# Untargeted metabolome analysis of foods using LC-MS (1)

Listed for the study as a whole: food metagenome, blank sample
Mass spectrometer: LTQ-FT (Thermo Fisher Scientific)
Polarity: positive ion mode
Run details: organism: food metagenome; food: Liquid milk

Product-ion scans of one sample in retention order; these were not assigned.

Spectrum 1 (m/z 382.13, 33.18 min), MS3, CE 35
128.9557 / 3594; 130.0756 / 2295
147.1853 / 2896; 147.9995 / 10000
223.0505 / 661; 298.5461 / 3162
346.5886 / 3518; 360.9636 / 6631
368.2314 / 5762; 370.6754 / 6416

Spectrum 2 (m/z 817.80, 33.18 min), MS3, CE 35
605.9295 / 2338; 612.0051 / 1532
614.3922 / 2103; 628.4213 / 4124
646.1727 / 4207; 679.1921 / 3003
688.3418 / 2021; 702.0778 / 1843
710.9272 / 4421; 712.9258 / 1543
730.5021 / 5132; 731.5352 / 2412
735.9049 / 3562; 744.4789 / 4492
745.1437 / 4001; 753.5933 / 8989
758.5186 / 1963; 796.5656 / 2386
800.4246 / 5322; 808.5383 / 10000
809.1524 / 5771; 809.7911 / 1730

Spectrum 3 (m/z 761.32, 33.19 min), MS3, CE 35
470.5098 / 2131; 558.5511 / 2009
607.0638 / 1274; 610.1083 / 2739
631.5187 / 6958; 646.0964 / 7622
647.1998 / 6191; 665.3178 / 5366
670.9756 / 1512; 674.2427 / 10000
679.1094 / 1892; 680.5724 / 3687
688.0668 / 4849; 739.2486 / 2374
752.5825 / 4182; 753.2443 / 4968

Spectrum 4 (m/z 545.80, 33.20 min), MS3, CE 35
187.1957 / 1332; 214.9260 / 3411
425.2152 / 921; 429.0324 / 1323
452.8953 / 1384; 468.1600 / 4099
468.8087 / 3389; 473.3656 / 786
474.0311 / 1547; 496.0065 / 2510
502.5923 / 941; 507.7438 / 10000
508.4557 / 4751; 511.1691 / 8496
512.0304 / 2751; 517.2362 / 1315
519.4528 / 1375; 528.0707 / 3030
530.9156 / 1284; 533.9802 / 3208
534.6215 / 1299; 539.6356 / 1439

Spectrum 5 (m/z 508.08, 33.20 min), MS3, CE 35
178.1246 / 2200; 203.3423 / 2803
231.0045 / 3962; 354.6299 / 2974
388.5351 / 10000; 444.3629 / 3833
452.9018 / 2830; 489.6203 / 6719
493.6634 / 3481

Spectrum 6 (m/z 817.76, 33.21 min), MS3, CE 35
573.1666 / 1621; 646.1774 / 2637
665.3564 / 1967; 670.7733 / 1411
671.6888 / 1378; 688.2745 / 4351
694.4113 / 2954; 710.5104 / 2910
711.2270 / 2209; 722.0417 / 1727
722.6464 / 1536; 730.5317 / 1426
736.0513 / 4238; 744.7194 / 9795
745.5180 / 2158; 753.9204 / 6797
761.4417 / 1609; 788.1921 / 2627
790.5402 / 2832; 800.3841 / 5410
809.0262 / 10000; 809.9922 / 5400

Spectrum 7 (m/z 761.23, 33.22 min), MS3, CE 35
313.1434 / 828; 330.2215 / 1710
444.4566 / 614; 445.3780 / 4258
498.3245 / 2030; 537.4124 / 2717
539.5581 / 4246; 553.1542 / 6362
555.5548 / 1848; 560.4375 / 3030
580.5569 / 1231; 617.3569 / 1320
628.2826 / 4976; 637.0685 / 10000
646.2845 / 3396; 662.3614 / 4001
680.6611 / 2273; 688.5924 / 7114
697.2198 / 6641; 738.8081 / 7344
752.3956 / 1143; 753.0933 / 3450

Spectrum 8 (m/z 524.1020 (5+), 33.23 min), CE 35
412.6173 / 1003; 426.0001 / 941
432.9979 / 892; 436.4136 / 698
437.4348 / 1890; 461.2742 / 543
465.7349 / 2169; 494.2219 / 867
507.0829 / 569; 549.9704 / 4285
550.7685 / 1172; 576.6371 / 647
583.1225 / 10000; 611.7352 / 596
620.8121 / 2998; 658.8529 / 759
741.6187 / 553; 758.4793 / 1296
854.5925 / 716; 1983.6676 / 681
1997.3390 / 547; 1998.3666 / 547

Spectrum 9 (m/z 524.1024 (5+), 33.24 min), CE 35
412.7193 / 935; 426.0170 / 1166
432.9107 / 977; 436.4808 / 882
437.3391 / 2678; 465.7667 / 2578
494.2454 / 992; 515.4556 / 685
550.1048 / 5688; 576.9772 / 920
583.1317 / 10000; 611.7294 / 1173
620.8015 / 3232; 644.3932 / 651
758.4931 / 1371; 854.6817 / 714
871.6230 / 663; 1910.6796 / 1069
1945.6169 / 711; 1959.0592 / 2720
1982.2306 / 1261; 1996.3256 / 1490

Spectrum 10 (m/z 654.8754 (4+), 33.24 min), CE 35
549.7422 / 950; 583.0417 / 7754
620.7499 / 6626; 644.4825 / 682
647.2585 / 1682; 740.0911 / 1381
758.5125 / 1361; 777.4561 / 1342
814.9898 / 1256; 815.6024 / 1071
871.7148 / 1035; 873.7447 / 786
1830.5505 / 1011; 1907.1439 / 10000
1919.9337 / 649; 1937.6757 / 663
1973.0457 / 1613; 1977.8705 / 1371
1979.2498 / 1652; 1986.1179 / 1321
1991.8278 / 2393; 1997.2766 / 2646

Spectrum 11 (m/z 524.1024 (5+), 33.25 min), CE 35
412.6937 / 725; 426.0652 / 999
432.8979 / 978; 437.4428 / 1569
465.7222 / 1544; 494.3979 / 1003
549.9570 / 5381; 550.6979 / 864
577.0626 / 1165; 583.0657 / 10000
620.4126 / 974; 621.0135 / 1528
644.4715 / 704; 739.7861 / 817
758.4901 / 1638; 1925.7909 / 829
1963.7561 / 770; 1967.3390 / 1748
1976.6702 / 981; 1986.8479 / 788
1993.1991 / 818; 1994.8951 / 2751

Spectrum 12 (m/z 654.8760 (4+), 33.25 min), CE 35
550.0428 / 2646; 573.7076 / 743
582.9961 / 7695; 583.6615 / 1855
614.6013 / 855; 620.8559 / 10000
646.5571 / 682; 647.1779 / 2461
701.7211 / 1707; 758.4865 / 2184
759.6789 / 1045; 777.4905 / 1444
815.2759 / 1455; 871.5379 / 1148
873.8289 / 905; 1923.3358 / 994
1979.1331 / 1161; 1986.8650 / 1179
1992.6926 / 753; 1996.5886 / 807
1999.1493 / 1351; 1999.8011 / 1412

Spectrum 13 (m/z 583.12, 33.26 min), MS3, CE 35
251.2997 / 1449; 351.5696 / 2532
366.2094 / 1696; 454.3453 / 1688
506.4230 / 2595; 511.9331 / 1476
519.5694 / 8218; 520.4247 / 1627
539.2790 / 4321; 540.0689 / 3337
543.8536 / 2059; 544.9974 / 4153
546.2792 / 2091; 547.7044 / 2180
550.0526 / 9834; 555.1042 / 1970
562.5125 / 3054; 563.6231 / 4685
565.6846 / 2101; 571.0991 / 5464
571.8729 / 3171; 573.6398 / 10000

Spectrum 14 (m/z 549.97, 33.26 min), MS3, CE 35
204.1130 / 1689; 254.3359 / 4004
365.4276 / 3359; 366.2203 / 2150
442.0299 / 2190; 450.7481 / 6450
475.3327 / 2111; 478.1967 / 2344
481.8997 / 4883; 482.9994 / 5210
485.9702 / 2351; 493.2444 / 4290
509.6098 / 3396; 512.3701 / 5684
516.0343 / 1841; 519.2606 / 2844
523.7563 / 1581; 534.8586 / 3408
535.6791 / 3306; 538.2022 / 8604
540.4966 / 10000; 547.1735 / 2615

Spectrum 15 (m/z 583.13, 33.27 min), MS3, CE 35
365.1899 / 4324; 483.8777 / 2273
492.8177 / 2152; 496.4380 / 1833
500.4979 / 2708; 501.3210 / 3845
519.3707 / 10000; 520.3806 / 2416
525.9238 / 2725; 528.8921 / 2695
530.6370 / 3430; 540.2852 / 4753
544.4321 / 4539; 545.0743 / 3684
545.7131 / 3000; 549.9507 / 9487
562.1205 / 4607; 565.1685 / 2179
565.8754 / 2195; 568.3432 / 2817
571.6176 / 7026; 573.8115 / 8516

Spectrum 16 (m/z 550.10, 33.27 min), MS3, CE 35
227.3066 / 767; 254.2605 / 812
302.2841 / 1451; 312.1405 / 811
450.9099 / 1036; 481.9354 / 1567
487.8482 / 2135; 493.3845 / 797
498.1594 / 2993; 500.7961 / 1108
506.1331 / 811; 506.8746 / 4426
512.4481 / 2069; 515.7648 / 1620
519.3888 / 1414; 530.2960 / 1307
532.1006 / 2054; 534.4481 / 2568
536.1524 / 701; 538.3496 / 10000
540.8520 / 5215; 541.5500 / 679

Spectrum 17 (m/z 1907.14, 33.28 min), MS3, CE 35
1615.6309 / 1285; 1736.7759 / 839
1804.2053 / 10000; 1811.6382 / 4700
1815.4192 / 891; 1826.8486 / 630
1857.1768 / 482; 1877.8472 / 2500
1885.4692 / 844; 1893.9216 / 548
1897.6360 / 2505; 1899.4404 / 832

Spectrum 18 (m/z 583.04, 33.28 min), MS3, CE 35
226.1191 / 855; 355.0193 / 1780
470.0449 / 1326; 477.4232 / 1840
498.6710 / 745; 500.3873 / 743
519.5533 / 2683; 538.7119 / 3354
539.8670 / 1522; 545.3574 / 3984
546.3144 / 1945; 550.0499 / 10000
554.3745 / 883; 557.3118 / 1974
562.1218 / 1393; 565.1231 / 781
567.4341 / 1282; 568.2679 / 1635
569.6781 / 1096; 571.2693 / 1004
571.9866 / 2507; 573.4855 / 5098

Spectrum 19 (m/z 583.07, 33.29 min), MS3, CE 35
365.4553 / 2983; 454.0500 / 1199
464.5898 / 3506; 483.5190 / 1713
498.0553 / 1923; 507.3557 / 5015
519.5956 / 4927; 526.3483 / 6016
528.7881 / 1406; 530.5287 / 2208
538.6899 / 3008; 539.8210 / 1738
545.5862 / 1853; 547.8762 / 1429
550.0881 / 7993; 551.0923 / 4509
554.3610 / 1805; 562.0209 / 2075
568.2104 / 10000; 571.3984 / 7861
572.1334 / 2590; 573.6574 / 7305

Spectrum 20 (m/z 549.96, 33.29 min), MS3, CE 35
157.1564 / 559; 226.3069 / 548
247.9767 / 1349; 254.0683 / 2129
365.4774 / 1240; 373.9374 / 1416
379.4001 / 3301; 386.8738 / 3896
420.4542 / 1658; 437.3573 / 1779
469.8478 / 4104; 502.6218 / 1732
507.1072 / 5815; 526.4333 / 1553
530.5352 / 2742; 532.5502 / 1493
534.9814 / 2128; 537.8555 / 10000
540.6519 / 7490; 543.8873 / 2417

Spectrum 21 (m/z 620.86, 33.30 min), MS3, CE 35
226.2450 / 632; 355.3295 / 677
454.3195 / 540; 498.0790 / 552
519.5491 / 1283; 540.3705 / 654
541.0314 / 560; 545.2943 / 586
552.0375 / 536; 564.0399 / 2234
564.8760 / 779; 577.6541 / 738
582.8402 / 10000; 587.7001 / 7720
588.3541 / 963; 600.1165 / 662
602.3842 / 765; 603.0020 / 631
605.7778 / 584; 609.1299 / 4561
610.0782 / 2034; 611.3753 / 7588

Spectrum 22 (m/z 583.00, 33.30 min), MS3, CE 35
221.9191 / 1633; 365.3965 / 4841
484.1736 / 2483; 497.8350 / 1866
498.5866 / 1586; 501.8146 / 2026
506.7750 / 4509; 519.4796 / 6328
526.6685 / 2290; 540.1372 / 3254
544.0710 / 2104; 544.7645 / 3169
545.3868 / 4456; 546.0964 / 1512
549.9089 / 5117; 562.0914 / 1630
565.4448 / 3569; 566.1843 / 1438
568.2350 / 8589; 571.0699 / 10000
571.9481 / 5015; 573.8124 / 8174

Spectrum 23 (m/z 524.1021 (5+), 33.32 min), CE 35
380.0060 / 658; 426.0161 / 1259
430.5161 / 762; 431.9822 / 723
432.9828 / 958; 437.3133 / 2146
465.7308 / 2456; 494.3892 / 1247
515.4733 / 721; 550.0360 / 7329
577.1031 / 1170; 583.0970 / 10000
620.7149 / 4163; 658.6376 / 830
739.9574 / 640; 758.5445 / 1393
1884.2581 / 679; 1966.3235 / 1121
1972.3146 / 1803; 1979.5685 / 1145
1981.7732 / 634; 1998.8732 / 659

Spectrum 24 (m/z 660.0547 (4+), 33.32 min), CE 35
464.9587 / 10000; 465.8491 / 917
591.0244 / 5249; 595.9760 / 1532
611.3594 / 962; 633.4583 / 1787
634.1069 / 2173; 647.3708 / 1023
676.7836 / 3872; 719.2769 / 3501
719.9698 / 1075; 751.5906 / 1247
757.6985 / 4451; 831.4924 / 1621
847.0645 / 2181; 855.6795 / 8721
856.6629 / 1505; 1953.3663 / 1654
1970.7020 / 2683; 1975.8508 / 975
1980.6580 / 3914; 1997.3904 / 1119

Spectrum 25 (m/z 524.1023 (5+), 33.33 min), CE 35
425.9365 / 1348; 432.8908 / 1545
437.3065 / 1605; 461.5284 / 1416
465.7209 / 2734; 494.2242 / 1344
549.9711 / 6177; 576.7883 / 1489
583.1335 / 10000; 611.5538 / 1522
620.6979 / 2830; 739.8075 / 1713
758.5889 / 2015; 854.6484 / 1208
1841.4777 / 2644; 1904.4774 / 1454
1936.4557 / 1586; 1937.2230 / 2544
1958.4656 / 1210; 1976.2960 / 1896
1985.9275 / 3911; 1998.9875 / 1398

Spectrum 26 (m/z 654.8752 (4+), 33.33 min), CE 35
506.9903 / 1416; 549.9548 / 1742
573.5451 / 701; 583.0255 / 6865
620.7144 / 10000; 645.9147 / 527
646.9055 / 1338; 702.0312 / 845
758.4544 / 2191; 759.5741 / 1144
777.5164 / 924; 815.1832 / 1262
871.5930 / 1234; 872.6976 / 562
873.8415 / 1628; 930.4279 / 792
1890.5413 / 2357; 1940.7854 / 706
1964.1545 / 552; 1974.5367 / 891
1976.1692 / 594; 1982.0563 / 618

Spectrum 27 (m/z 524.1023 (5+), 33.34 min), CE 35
412.8074 / 1447; 433.1312 / 1131
437.5729 / 2839; 465.6965 / 2477
494.2828 / 1118; 549.7180 / 3606
550.3911 / 6177; 577.0278 / 1244
582.7298 / 4961; 583.4302 / 10000
620.4261 / 963; 621.1120 / 2520
647.2303 / 872; 658.8126 / 1373
758.5176 / 2197; 759.5856 / 1296
1926.8856 / 858; 1950.6667 / 1580
1966.1062 / 1334; 1970.9626 / 1044
1983.0367 / 1022; 1993.7048 / 890

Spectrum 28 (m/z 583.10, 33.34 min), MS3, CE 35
254.2894 / 1638; 365.7139 / 2393
382.3107 / 2292; 432.1511 / 3425
477.3398 / 1761; 483.8687 / 4033
496.1974 / 1936; 505.2382 / 1891
519.6642 / 2891; 520.4534 / 2893
526.3685 / 5410; 529.9964 / 4595
539.8881 / 4778; 543.7501 / 4614
544.8339 / 4072; 545.6915 / 2272
548.3262 / 3577; 549.9451 / 4861
550.5475 / 6235; 563.5846 / 1726
571.4031 / 10000; 573.6213 / 8994

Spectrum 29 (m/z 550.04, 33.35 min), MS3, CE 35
254.3904 / 696; 365.4205 / 1071
433.1550 / 790; 437.5306 / 1471
444.3823 / 1177; 450.7722 / 705
469.5348 / 2925; 470.1425 / 2871
478.1437 / 1405; 479.9531 / 1469
485.3434 / 1289; 488.0654 / 881
493.1130 / 2642; 498.1132 / 1210
501.2266 / 1144; 519.3718 / 1415
530.1091 / 1786; 534.5287 / 2673
535.3818 / 2908; 538.3320 / 10000
539.4640 / 1506; 540.6232 / 3423

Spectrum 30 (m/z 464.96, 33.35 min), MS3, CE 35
400.3278 / 2357; 456.0433 / 10000
456.8789 / 565

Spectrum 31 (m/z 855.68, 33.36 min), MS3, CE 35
351.0311 / 2396; 369.1409 / 1831
611.3387 / 6245; 632.5103 / 6519
660.2451 / 3381; 688.4294 / 2881
689.3499 / 1537; 710.7097 / 2563
723.4276 / 5112; 724.3998 / 7349
726.6309 / 3738; 727.3521 / 3389
735.5036 / 1771; 740.4503 / 4856
758.1856 / 2220; 798.9147 / 5425
815.9752 / 1854; 824.6982 / 9937
838.0187 / 7437; 842.4162 / 10000
843.4505 / 4346; 846.6181 / 3040

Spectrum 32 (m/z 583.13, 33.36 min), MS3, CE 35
365.2621 / 951; 400.5508 / 640
436.2438 / 1787; 454.5430 / 1708
459.5334 / 935; 478.0279 / 1157
483.4557 / 2664; 503.0621 / 861
506.8651 / 1400; 519.2709 / 1232
521.6234 / 647; 529.8212 / 3535
538.2507 / 2457; 540.1008 / 2927
549.7128 / 9795; 555.1272 / 3643
567.9615 / 4155; 568.8713 / 1816
571.7515 / 3479; 572.6490 / 1199
573.5369 / 10000; 574.3807 / 3467

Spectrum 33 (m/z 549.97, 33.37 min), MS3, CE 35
298.2637 / 506; 356.5102 / 406
362.8766 / 1345; 401.3530 / 1522
500.4741 / 1052; 506.9132 / 3223
512.2584 / 3008; 517.8770 / 3218
519.3079 / 1234; 529.1583 / 1265
535.0574 / 2029; 538.3528 / 10000
540.5453 / 3215; 541.3635 / 1187
543.6793 / 2825

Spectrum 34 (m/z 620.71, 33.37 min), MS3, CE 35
355.1998 / 1219; 454.0823 / 1274
463.6712 / 998; 489.0377 / 2230
501.9551 / 2140; 507.7426 / 912
512.3503 / 679; 521.3427 / 930
534.4988 / 804; 540.8141 / 4998
545.0018 / 1093; 563.7821 / 5459
566.0468 / 1553; 581.0884 / 1047
582.4294 / 1925; 587.5762 / 10000
591.9733 / 1454; 605.0055 / 2047
609.1777 / 4106; 611.3470 / 3777
613.1044 / 955; 615.0385 / 1490

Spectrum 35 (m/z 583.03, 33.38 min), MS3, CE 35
322.2541 / 1615; 355.4209 / 930
365.4177 / 1471; 438.4562 / 533
454.3010 / 1242; 455.1443 / 414
489.3819 / 577; 507.1998 / 2124
519.5973 / 2976; 534.9195 / 1744
537.2596 / 439; 544.9311 / 3420
545.9118 / 2314; 549.4612 / 2566
550.1645 / 550; 558.8793 / 609
562.6230 / 1305; 571.4935 / 10000
573.7584 / 4216

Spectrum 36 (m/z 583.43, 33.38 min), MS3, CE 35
351.4536 / 1726; 489.5034 / 5054
491.9755 / 2466; 497.0278 / 2927
498.5939 / 2903; 506.8853 / 1912
519.8148 / 4680; 520.5060 / 2600
526.5583 / 6128; 538.8928 / 3188
540.4254 / 4983; 544.4461 / 4729
545.8535 / 4458; 550.3214 / 5259
551.4542 / 3962; 563.4087 / 3804
565.1839 / 2034; 567.7808 / 3672
568.9608 / 1786; 571.2349 / 10000
573.0248 / 2847; 573.7900 / 5054

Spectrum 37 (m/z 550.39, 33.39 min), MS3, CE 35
180.5348 / 660; 226.2891 / 476
356.5897 / 492; 387.7953 / 1510
388.4084 / 1003; 437.5133 / 754
474.2117 / 1234; 486.8876 / 1226
493.3835 / 7192; 507.1890 / 4409
507.9543 / 1442; 512.1885 / 914
513.0953 / 880; 515.2093 / 874
519.8144 / 1379; 520.4533 / 765
532.5397 / 3879; 533.3354 / 630
535.2635 / 1710; 538.5071 / 10000
540.7179 / 4688; 541.6426 / 1737

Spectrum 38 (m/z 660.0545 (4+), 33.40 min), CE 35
464.8569 / 6997; 465.4659 / 3713
591.0281 / 3696; 591.8964 / 713
596.1463 / 2321; 600.4726 / 752
627.9582 / 948; 633.6444 / 3162
647.4243 / 1168; 676.6346 / 4680
677.3384 / 1580; 719.4770 / 3149
745.8637 / 1038; 751.7757 / 862
757.4911 / 5605; 831.5864 / 1864
846.9993 / 2554; 847.9185 / 872
855.7361 / 10000; 856.7768 / 1371
1891.5872 / 1326; 1992.2980 / 2715

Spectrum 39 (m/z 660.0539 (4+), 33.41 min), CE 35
464.8223 / 8486; 465.4451 / 3193
590.9304 / 3237; 611.3028 / 1791
633.7143 / 6641; 676.6943 / 5146
713.6917 / 1816; 719.4626 / 3965
751.6885 / 2015; 757.4227 / 8169
794.5417 / 1493; 831.4659 / 3179
847.3257 / 3613; 855.6420 / 10000
856.6285 / 1946; 1922.3937 / 2727
1962.8201 / 1633; 1977.9750 / 3909
1982.8163 / 1857; 1986.4154 / 4673
1994.4177 / 2898; 1995.6243 / 1544

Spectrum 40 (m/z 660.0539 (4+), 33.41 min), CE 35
464.9821 / 10000; 591.0012 / 4360
600.4866 / 883; 611.2893 / 876
633.4942 / 2041; 676.7587 / 4792
719.3258 / 1747; 751.9529 / 1398
757.4571 / 3596; 846.9219 / 1519
847.8178 / 1378; 855.7132 / 6484
856.5545 / 1853; 1871.2938 / 1337
1890.4188 / 1660; 1915.9855 / 963
1945.0282 / 1462; 1978.4010 / 1810
1984.6356 / 7388; 1992.8859 / 1228
1993.7352 / 4255; 1999.6737 / 1199

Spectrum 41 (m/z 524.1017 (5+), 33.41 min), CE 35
412.7767 / 1055; 436.5355 / 825
437.4329 / 2400; 465.6069 / 1427
494.1831 / 1232; 549.9972 / 5718
583.0151 / 10000; 620.6902 / 2400
739.7662 / 927; 758.5768 / 1206
759.5946 / 764; 777.5706 / 672
1900.8914 / 778; 1911.9774 / 1753
1950.2203 / 1279; 1973.9008 / 681
1975.5834 / 666; 1978.1179 / 713
1986.5612 / 2145; 1987.9762 / 2881
1990.2179 / 695; 1995.5546 / 1300

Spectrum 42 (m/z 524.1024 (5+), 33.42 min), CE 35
412.7802 / 1398; 426.1324 / 941
433.1164 / 1256; 437.5235 / 3333
465.7715 / 2330; 494.2531 / 1294
515.4793 / 1027; 550.0801 / 5815
577.0971 / 923; 582.9921 / 10000
583.6539 / 1760; 611.5257 / 901
620.9207 / 2964; 658.8471 / 1273
758.5107 / 1488; 854.6500 / 873
1890.1757 / 4065; 1891.0863 / 1032
1947.6202 / 1931; 1977.4250 / 1467
1993.6320 / 1348; 1994.6136 / 940

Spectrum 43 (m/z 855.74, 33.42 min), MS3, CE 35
369.2904 / 1333; 483.3719 / 1677
594.4514 / 1528; 599.6791 / 1578
611.3797 / 4900; 613.4153 / 1251
632.3438 / 3147; 671.4305 / 1575
672.4565 / 1217; 705.1168 / 1704
726.7354 / 2391; 727.4006 / 1461
740.4219 / 3542; 741.3953 / 4045
824.5237 / 3403; 825.1661 / 1381
837.9569 / 7241; 838.7411 / 3076
842.5998 / 10000; 843.4749 / 2144
846.7271 / 7168; 847.6700 / 1887

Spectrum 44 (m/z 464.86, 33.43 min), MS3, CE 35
400.3888 / 1843; 401.0496 / 570
447.0708 / 1539; 456.0299 / 10000

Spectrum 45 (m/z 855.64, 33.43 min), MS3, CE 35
483.2740 / 920; 599.3892 / 891
611.2385 / 1796; 614.5228 / 2830
632.4343 / 1940; 717.2334 / 1342
718.7908 / 1214; 723.4141 / 1504
726.4750 / 1810; 727.3383 / 1440
740.4229 / 4072; 741.4007 / 1096
745.5555 / 1459; 783.0612 / 977
819.6442 / 1859; 824.5477 / 7666
837.8238 / 2256; 838.5493 / 2351
842.6002 / 10000; 843.7279 / 1346
846.7296 / 4985; 847.6642 / 1053

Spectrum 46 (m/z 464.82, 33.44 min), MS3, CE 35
400.3609 / 1476; 447.1779 / 820
456.0321 / 10000

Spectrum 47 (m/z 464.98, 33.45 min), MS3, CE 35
400.2312 / 1547; 447.1621 / 478
455.9393 / 10000; 456.9803 / 572

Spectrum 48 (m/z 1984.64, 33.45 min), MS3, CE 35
1870.1536 / 1274; 1881.9744 / 4185
1888.7698 / 2018; 1901.9124 / 2024
1904.0493 / 1910; 1914.9832 / 1870
1921.2500 / 5522; 1922.5513 / 3096
1932.7483 / 1088; 1935.6082 / 1968
1948.5122 / 1897; 1951.2295 / 1863
1956.3545 / 2764; 1968.9910 / 5283
1969.7834 / 9282; 1970.7820 / 1126
1971.7251 / 1232; 1974.9019 / 2477
1978.7703 / 2212; 1979.5530 / 3579
1981.1929 / 2462; 1981.9417 / 10000

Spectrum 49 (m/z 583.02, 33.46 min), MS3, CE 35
226.2569 / 2830; 355.1292 / 1309
454.4281 / 2573; 465.5875 / 872
468.7317 / 3113; 491.7479 / 1252
510.1719 / 2070; 515.1596 / 931
530.4194 / 1088; 538.6828 / 1621
540.0408 / 2837; 544.4438 / 4102
545.2076 / 2817; 549.9636 / 6470
555.4966 / 3574; 562.0444 / 1288
564.5692 / 848; 567.7027 / 2059
568.3754 / 1136; 571.4096 / 10000
572.1747 / 4912; 573.5335 / 2793

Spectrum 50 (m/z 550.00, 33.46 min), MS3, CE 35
231.1653 / 1810; 282.0473 / 2517
365.6490 / 7500; 422.3577 / 2305
437.6374 / 3132; 450.7188 / 6719
474.7391 / 1993; 487.2503 / 6289
488.0846 / 7109; 493.1479 / 4089
500.0936 / 1873; 501.1022 / 4531
501.7809 / 4812; 507.0847 / 7656
508.4822 / 4043; 511.7422 / 4678
519.2654 / 3738; 523.2944 / 2632
532.5074 / 6904; 537.9315 / 10000
538.9401 / 5000; 540.7897 / 9277

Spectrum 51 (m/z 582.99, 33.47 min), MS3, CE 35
355.0239 / 2949; 365.2376 / 2715
432.0234 / 2349; 464.7927 / 2312
477.9361 / 2161; 497.7995 / 2876
501.0468 / 2834; 519.5538 / 3113
520.6921 / 3896; 526.2957 / 5039
534.9863 / 2859; 538.5538 / 4766
539.5776 / 8794; 543.7986 / 2549
544.6810 / 7080; 549.8687 / 10000
556.3997 / 4209; 562.3325 / 3955
563.4097 / 2925; 571.0740 / 3333
573.8650 / 3945; 574.9135 / 8311

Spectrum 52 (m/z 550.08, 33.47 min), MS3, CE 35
198.1699 / 1160; 349.6817 / 1343
365.4139 / 1371; 388.3862 / 2632
437.5789 / 3550; 449.1124 / 2417
470.0167 / 4099; 487.7345 / 1724
488.6915 / 2783; 496.1896 / 1227
498.6116 / 4370; 502.5968 / 1432
512.8807 / 2737; 517.7591 / 1833
522.5704 / 2344; 532.3094 / 2058
533.1906 / 4255; 534.9180 / 5063
535.5344 / 3044; 538.4241 / 10000
540.6418 / 8555; 544.2755 / 5576

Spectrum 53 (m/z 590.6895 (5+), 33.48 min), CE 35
414.4599 / 8701; 521.6212 / 5781
539.4894 / 1654; 542.8485 / 1860
549.1741 / 2377; 553.6280 / 3284
577.1503 / 2343; 580.6028 / 2937
581.4517 / 10000; 613.5319 / 2695
617.8868 / 2793; 637.7573 / 2028
642.2801 / 3562; 646.5311 / 9561
674.0250 / 2764; 678.5323 / 2072
838.6853 / 2009; 846.8895 / 1742
855.6685 / 5215; 1885.7269 / 3223
1990.6672 / 3323; 1992.8596 / 1824

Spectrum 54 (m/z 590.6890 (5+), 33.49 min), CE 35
408.4856 / 1021; 414.4974 / 10000
521.6724 / 3530; 539.5779 / 1268
542.9886 / 1770; 549.2338 / 3118
553.6923 / 2460; 577.0641 / 1906
580.7670 / 3718; 581.4642 / 6382
613.4384 / 2517; 617.9214 / 4031
638.2283 / 1069; 642.2082 / 3130
646.5316 / 6274; 674.2055 / 3232
678.7419 / 1348; 838.5115 / 1171
847.1152 / 1926; 855.4824 / 2642
856.1407 / 3293; 1978.2878 / 4033

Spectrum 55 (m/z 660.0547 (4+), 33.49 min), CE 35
464.8588 / 2122; 465.5056 / 749
591.0986 / 1282; 596.0349 / 471
633.5682 / 761; 676.7394 / 1089
719.4125 / 897; 751.8004 / 495
757.3594 / 1373; 847.1731 / 745
855.5471 / 1473; 856.1921 / 1044
1943.5062 / 482; 1971.1122 / 462
1978.7843 / 522; 1999.3632 / 10000

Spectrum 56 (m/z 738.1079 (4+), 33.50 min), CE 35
611.9188 / 4138; 612.6424 / 2159
621.1467 / 6738; 669.9037 / 1753
695.1505 / 5171; 725.5217 / 3816
774.7596 / 3381; 780.8703 / 3689
823.5723 / 2703; 847.2010 / 1838
855.7706 / 10000; 856.7969 / 2495
861.2502 / 2710; 935.3953 / 2438
941.6263 / 2549; 1920.0214 / 2411
1923.9211 / 4084; 1934.1085 / 4680
1945.6002 / 4417; 1977.6761 / 1953
1984.7767 / 2074; 1992.1744 / 2377

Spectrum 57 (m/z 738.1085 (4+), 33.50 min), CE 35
611.8316 / 2725; 612.6415 / 2233
621.1516 / 7749; 674.3278 / 1750
688.9760 / 1991; 695.2456 / 5679
725.5892 / 1451; 729.7192 / 3171
774.8909 / 2255; 780.8664 / 4082
817.6313 / 1813; 823.4713 / 2812
831.5690 / 1506; 855.6735 / 10000
856.5854 / 2893; 861.5613 / 4514
935.7231 / 2505; 941.2861 / 2202
1957.6515 / 1517; 1966.4500 / 2334
1971.9630 / 1880; 1981.0258 / 3069

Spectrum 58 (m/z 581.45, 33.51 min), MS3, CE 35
183.3639 / 914; 223.1016 / 531
322.3792 / 450; 391.8066 / 1575
408.9274 / 545; 414.9882 / 1288
450.2074 / 767; 451.5118 / 1469
459.5114 / 775; 460.2560 / 895
489.9437 / 1813; 503.5886 / 1215
517.2532 / 3420; 521.7097 / 2463
533.9916 / 565; 538.7318 / 552
541.3424 / 10000; 542.0643 / 4629
549.6240 / 1697; 568.1664 / 968
572.7868 / 4290

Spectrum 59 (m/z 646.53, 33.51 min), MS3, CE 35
229.9669 / 419; 373.0054 / 1095
414.4215 / 2876; 460.3514 / 915
477.3944 / 709; 557.0927 / 1316
581.3384 / 1704; 609.2623 / 1311
612.0546 / 4514; 612.7789 / 1864
613.9761 / 1063; 618.5193 / 1920
621.0987 / 9800; 622.3737 / 3198
626.7870 / 1296; 628.6164 / 424
630.2340 / 476; 633.5021 / 10000
637.7188 / 2798; 638.4316 / 2056

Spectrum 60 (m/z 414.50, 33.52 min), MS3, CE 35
147.1674 / 688; 155.2364 / 1019
221.9596 / 1495; 230.3012 / 3967
231.2508 / 1002; 267.8375 / 2004
277.1857 / 3472; 279.3462 / 1610
281.5201 / 786; 286.2469 / 773
313.7217 / 1669; 320.8116 / 2085
331.3429 / 4395; 350.7295 / 905
371.4180 / 1720; 372.8788 / 811
389.1922 / 917; 396.2771 / 945
397.0182 / 1472; 402.4914 / 10000
403.1733 / 1635; 408.4259 / 9736

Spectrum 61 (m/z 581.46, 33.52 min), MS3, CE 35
182.9261 / 483; 240.0418 / 994
257.8309 / 806; 268.2502 / 668
414.8007 / 1393; 459.1212 / 500
476.7789 / 1355; 489.3848 / 1565
503.2794 / 2010; 512.7292 / 2183
521.8860 / 876; 532.3637 / 3379
533.2814 / 877; 541.6234 / 10000
542.4813 / 908; 548.5224 / 1066
549.1494 / 1021; 560.2237 / 2435
561.3582 / 1114; 572.5488 / 2178
574.4835 / 447; 576.2526 / 469

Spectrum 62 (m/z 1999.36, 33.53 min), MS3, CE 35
1789.1240 / 2891; 1889.2620 / 4250
1921.2898 / 741; 1923.0764 / 8169
1926.5667 / 2708; 1937.5020 / 2014
1947.5173 / 782; 1949.2800 / 3916
1951.9236 / 1417; 1956.2849 / 10000
1958.2620 / 599; 1959.5266 / 6792
1966.2964 / 2559; 1976.7175 / 754
1980.8230 / 936; 1982.6626 / 1137
1983.4678 / 732; 1985.2644 / 4077
1988.6501 / 2854; 1990.5784 / 3435
1994.5247 / 2544; 1997.4241 / 4104

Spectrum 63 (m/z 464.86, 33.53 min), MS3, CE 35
147.1761 / 2360; 148.2553 / 6143
164.9286 / 1705; 218.2527 / 635
235.0092 / 1451; 244.9049 / 3291
391.9784 / 3972; 400.6758 / 6997
426.5389 / 4077; 447.3163 / 2664
455.9802 / 10000
